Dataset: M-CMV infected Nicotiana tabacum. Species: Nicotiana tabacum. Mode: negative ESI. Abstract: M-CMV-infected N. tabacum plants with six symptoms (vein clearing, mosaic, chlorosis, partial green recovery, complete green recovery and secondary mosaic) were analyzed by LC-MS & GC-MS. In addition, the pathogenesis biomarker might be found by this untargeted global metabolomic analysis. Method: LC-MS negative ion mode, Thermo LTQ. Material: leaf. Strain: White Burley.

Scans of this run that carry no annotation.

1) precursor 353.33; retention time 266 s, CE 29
[{124.95, 100} {309.13, 88} {194.99, 77} {136.97, 19} {335.26, 17} {221.07, 10} {291.09, 9} {152.98, 8} {150.95, 8} {310.23, 8} {196.13, 6} {238.92, 6} {203.17, 5} {177.08, 5} {193.00, 4} {125.92, 4} {138.98, 3} {273.18, 3} {336.34, 3} {157.12, 2}]

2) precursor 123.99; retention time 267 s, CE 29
[{61.76, 100} {79.59, 73} {123.85, 61} {104.96, 15} {103.87, 8} {90.61, 8} {59.82, 7} {91.86, 4} {106.04, 4} {92.81, 4} {96.80, 3} {60.76, 2}]

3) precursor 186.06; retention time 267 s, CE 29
[{166.83, 100} {167.97, 56} {147.92, 50} {146.84, 45} {123.91, 42} {165.86, 33} {124.93, 27} {92.85, 22} {91.91, 21} {121.93, 18} {90.75, 18} {116.91, 15} {145.88, 14} {140.99, 14} {115.95, 13} {88.83, 11} {148.96, 10} {122.90, 10} {89.91, 9} {134.93, 9} {155.03, 8} {135.86, 8} {156.08, 6} {110.59, 5} {186.02, 5} {114.82, 4} {170.83, 4} {141.84, 4} {153.04, 4} {104.90, 4} {102.93, 4} {154.10, 4} {133.80, 3} {139.76, 3} {103.84, 3} {164.39, 3}]

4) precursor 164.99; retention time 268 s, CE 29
[{136.86, 100} {148.77, 74} {146.89, 48} {120.87, 45} {132.89, 38} {164.81, 32} {74.81, 27} {101.80, 26} {73.83, 25} {100.90, 22} {135.70, 20} {132.14, 17} {92.97, 15} {102.84, 15} {118.75, 14} {99.65, 12} {146.21, 11} {86.80, 10} {119.84, 10} {149.88, 9} {83.68, 8} {117.80, 8} {90.74, 7} {133.98, 7} {147.98, 7} {92.34, 6} {75.87, 6} {144.99, 6} {114.90, 5} {59.69, 4} {104.85, 4} {103.94, 4} {60.91, 4} {127.92, 4} {129.89, 3} {106.91, 3}]

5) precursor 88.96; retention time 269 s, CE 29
[{88.76, 100} {70.79, 2}]

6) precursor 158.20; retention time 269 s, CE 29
[{158.07, 100} {112.86, 1} {114.98, 1} {139.02, 1} {111.89, 1}]

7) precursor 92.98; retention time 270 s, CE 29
[{92.76, 100} {61.95, 1} {64.08, 1} {89.95, 1} {71.96, 1}]

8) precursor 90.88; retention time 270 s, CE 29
[{90.90, 100} {88.84, 2}]

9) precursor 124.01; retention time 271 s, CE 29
[{61.62, 100} {123.84, 52} {79.28, 44} {79.90, 41} {104.81, 15} {90.91, 12} {103.84, 9} {59.91, 7} {91.73, 5} {92.97, 3} {95.93, 3} {105.86, 2}]

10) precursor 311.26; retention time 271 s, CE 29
[{293.07, 100} {267.22, 77} {294.12, 17} {268.22, 11}]

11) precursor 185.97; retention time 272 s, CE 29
[{166.77, 100} {165.79, 58} {167.90, 53} {146.93, 52} {123.95, 42} {147.88, 37} {125.04, 30} {92.93, 29} {91.82, 24} {123.06, 24} {121.87, 23} {90.79, 20} {145.84, 18} {154.99, 18} {140.93, 17} {115.84, 16} {148.91, 12} {153.81, 10} {185.89, 10} {116.84, 10} {115.05, 9} {90.01, 9} {141.94, 8} {139.93, 8} {110.73, 7} {88.88, 7} {134.66, 7} {104.79, 6} {111.87, 6} {93.85, 6} {135.80, 6} {153.15, 5} {157.07, 5} {170.95, 4} {120.84, 4} {155.98, 4}]

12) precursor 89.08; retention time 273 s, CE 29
[{88.72, 100} {87.82, 10}]

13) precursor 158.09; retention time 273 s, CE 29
[{158.03, 100} {112.94, 1} {138.84, 1} {114.14, 1}]

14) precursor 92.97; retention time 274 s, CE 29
[{92.85, 100} {59.92, 1} {71.93, 1}]

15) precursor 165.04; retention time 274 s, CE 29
[{136.97, 100} {148.94, 88} {132.88, 63} {146.95, 62} {101.05, 44} {120.85, 44} {92.84, 43} {136.00, 36} {165.00, 33} {73.84, 33} {74.65, 27} {86.74, 23} {133.98, 22} {102.00, 18} {135.11, 16} {100.12, 14} {60.84, 12} {131.89, 12} {102.83, 11} {149.98, 10} {119.95, 10} {99.30, 9} {59.86, 8} {83.65, 8} {118.94, 7} {121.85, 7} {147.90, 7} {118.02, 6} {114.80, 6} {75.74, 6} {137.85, 5} {90.83, 5} {84.76, 5} {104.89, 5} {72.94, 5} {71.77, 5}]

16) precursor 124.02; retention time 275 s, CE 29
[{61.79, 100} {79.56, 88} {123.90, 71} {104.89, 20} {59.88, 10} {103.69, 9} {90.77, 7} {91.81, 6}]

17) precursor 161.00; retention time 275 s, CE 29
[{116.82, 100} {130.83, 87} {132.85, 77} {100.77, 32} {112.87, 31} {161.00, 30} {72.87, 30} {88.87, 28} {96.73, 26} {142.98, 22} {82.80, 18} {115.87, 18} {132.18, 17} {84.83, 17} {114.81, 15} {98.79, 11} {58.89, 11} {117.94, 10} {129.85, 9} {128.91, 6} {70.89, 5} {124.89, 5} {86.87, 5} {141.19, 4} {97.83, 4} {102.95, 4} {134.87, 3} {141.92, 3} {74.91, 3} {127.85, 3} {80.77, 2}]

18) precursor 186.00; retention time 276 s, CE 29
[{166.87, 100} {123.92, 44} {167.93, 40} {165.91, 39} {147.89, 35} {146.85, 33} {92.87, 27} {91.77, 22} {140.88, 21} {90.91, 20} {124.90, 16} {121.88, 16} {115.87, 15} {148.91, 15} {122.99, 12} {145.75, 11} {116.85, 9} {135.85, 8} {154.91, 7} {109.93, 7} {120.90, 6} {153.97, 6} {134.89, 5} {186.13, 5} {156.01, 5} {89.83, 5} {88.88, 5} {164.93, 4} {103.94, 4} {110.94, 4} {114.89, 4} {93.74, 4} {102.83, 4} {108.55, 3} {72.71, 3} {111.78, 3}]

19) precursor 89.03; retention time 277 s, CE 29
[{88.76, 100} {70.65, 1}]

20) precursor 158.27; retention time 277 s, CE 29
[{157.94, 100} {114.91, 3} {112.90, 1} {138.83, 1} {111.93, 1}]

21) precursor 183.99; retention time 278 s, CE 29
[{165.92, 100} {164.97, 76} {88.74, 69} {138.85, 54} {145.85, 39} {146.91, 33} {140.05, 31} {140.98, 24} {90.85, 24} {120.76, 23} {91.77, 22} {132.82, 18} {115.91, 17} {154.99, 17} {144.92, 16} {114.81, 14} {152.92, 14} {163.93, 14} {119.83, 13} {170.92, 12} {131.86, 11} {92.77, 11} {121.82, 11} {68.79, 11} {123.92, 10} {147.99, 10} {154.13, 10} {89.75, 10} {167.18, 10} {133.96, 8} {151.85, 6} {134.96, 6} {156.16, 6} {122.74, 5} {100.95, 5} {114.17, 5}]

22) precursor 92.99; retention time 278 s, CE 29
[{92.79, 100} {92.00, 8}]

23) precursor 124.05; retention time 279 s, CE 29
[{61.66, 100} {79.73, 79} {123.86, 64} {104.76, 25} {79.10, 12} {91.88, 10} {90.75, 7} {59.82, 6} {103.90, 5} {105.93, 4} {78.03, 3} {94.85, 3}]

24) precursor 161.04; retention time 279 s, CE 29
[{130.92, 100} {116.88, 91} {132.91, 80} {112.83, 72} {96.90, 38} {142.77, 33} {100.81, 32} {88.84, 29} {72.81, 26} {160.93, 20} {58.73, 19} {114.87, 17} {82.76, 16} {86.71, 13} {84.76, 13} {115.90, 13} {128.58, 10} {124.91, 9} {129.97, 8} {70.79, 8} {98.57, 7} {102.79, 6} {80.80, 6} {117.67, 5} {144.00, 3} {74.72, 3}]

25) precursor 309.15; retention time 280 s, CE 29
[{291.19, 100} {211.05, 12}]

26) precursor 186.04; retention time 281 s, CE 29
[{167.06, 100} {148.04, 47} {123.85, 41} {146.87, 41} {168.05, 38} {165.80, 37} {124.81, 25} {92.81, 25} {91.86, 24} {90.87, 22} {122.74, 20} {116.00, 18} {121.89, 13} {140.85, 12} {145.94, 11} {134.91, 11} {148.96, 10} {154.90, 9} {116.87, 9} {110.68, 8} {135.87, 7} {89.72, 6} {111.80, 6} {120.95, 6} {88.89, 5} {103.82, 4} {170.96, 4} {186.00, 4} {125.73, 3} {141.77, 3} {87.73, 3} {153.98, 3} {114.60, 3} {128.96, 3} {142.86, 3} {109.78, 2}]

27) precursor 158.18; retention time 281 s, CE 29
[{158.04, 100} {112.96, 1} {114.84, 1} {111.93, 1} {138.97, 1} {128.99, 1}]

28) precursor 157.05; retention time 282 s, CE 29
[{156.94, 100} {112.92, 1}]

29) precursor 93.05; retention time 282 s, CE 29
[{92.71, 100} {91.72, 5}]

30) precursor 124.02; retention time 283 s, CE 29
[{61.70, 100} {123.89, 80} {79.70, 59} {104.93, 19} {79.03, 15} {104.14, 14} {90.89, 13} {59.69, 4} {91.95, 3} {105.94, 3} {96.91, 3} {92.73, 2}]

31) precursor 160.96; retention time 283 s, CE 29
[{130.91, 100} {116.81, 92} {132.96, 84} {112.77, 63} {142.77, 37} {88.77, 36} {72.64, 34} {100.98, 30} {96.76, 25} {160.91, 24} {58.76, 21} {98.86, 18} {82.83, 16} {114.87, 14} {129.85, 13} {84.94, 10} {86.69, 9} {132.28, 8} {70.87, 7} {113.96, 5} {102.78, 4} {74.70, 4} {124.86, 4} {128.67, 3} {127.98, 2} {118.01, 2}]

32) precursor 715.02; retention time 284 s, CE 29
[{671.27, 100} {669.54, 4} {366.51, 4} {691.66, 2} {517.48, 2}]

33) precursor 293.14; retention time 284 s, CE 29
[{235.98, 100} {221.14, 35}]

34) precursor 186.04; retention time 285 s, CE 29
[{166.92, 100} {146.87, 54} {168.01, 48} {147.93, 46} {123.90, 38} {165.89, 35} {90.98, 26} {92.79, 20} {124.99, 20} {91.81, 20} {140.77, 18} {122.93, 16} {115.81, 15} {148.98, 13} {145.87, 13} {89.96, 11} {134.98, 11} {121.91, 10} {154.04, 10} {116.95, 9} {135.89, 9} {120.75, 8} {186.09, 8} {141.84, 6} {155.03, 6} {127.98, 5} {88.87, 5} {104.90, 5} {114.94, 5} {128.94, 5} {109.52, 5} {112.31, 4} {103.05, 4} {93.75, 4} {71.96, 4} {111.10, 4}]

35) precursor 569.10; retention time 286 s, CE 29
[{525.03, 100} {220.90, 36} {524.39, 22} {371.33, 4} {552.76, 4}]

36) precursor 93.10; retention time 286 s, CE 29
[{92.73, 100} {62.01, 1}]

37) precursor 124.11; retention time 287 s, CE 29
[{61.75, 100} {123.82, 80} {79.59, 76} {104.96, 33} {103.80, 8} {90.67, 8} {105.82, 5} {59.77, 4} {91.84, 4} {92.84, 4} {80.78, 4} {96.62, 3}]

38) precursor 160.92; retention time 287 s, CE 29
[{130.84, 100} {132.71, 92} {116.72, 89} {112.79, 67} {100.87, 52} {72.80, 34} {96.74, 33} {88.85, 30} {142.85, 23} {161.03, 21} {114.90, 21} {58.85, 17} {82.80, 15} {84.89, 13} {115.75, 12} {129.97, 9} {98.79, 9} {117.82, 9} {74.79, 8} {70.85, 7} {86.75, 6} {124.92, 6} {128.82, 5} {141.06, 4} {80.76, 2} {127.98, 2} {102.87, 2}]

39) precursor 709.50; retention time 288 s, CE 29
[{691.39, 100} {293.13, 60} {397.15, 59} {415.18, 44} {692.47, 30} {294.35, 9} {398.18, 7} {267.19, 6} {275.25, 6} {416.16, 4} {235.22, 3} {287.03, 3} {249.18, 2} {305.21, 2}]

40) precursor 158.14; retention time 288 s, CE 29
[{158.04, 100} {114.83, 2} {112.94, 1} {139.00, 1} {113.93, 1}]
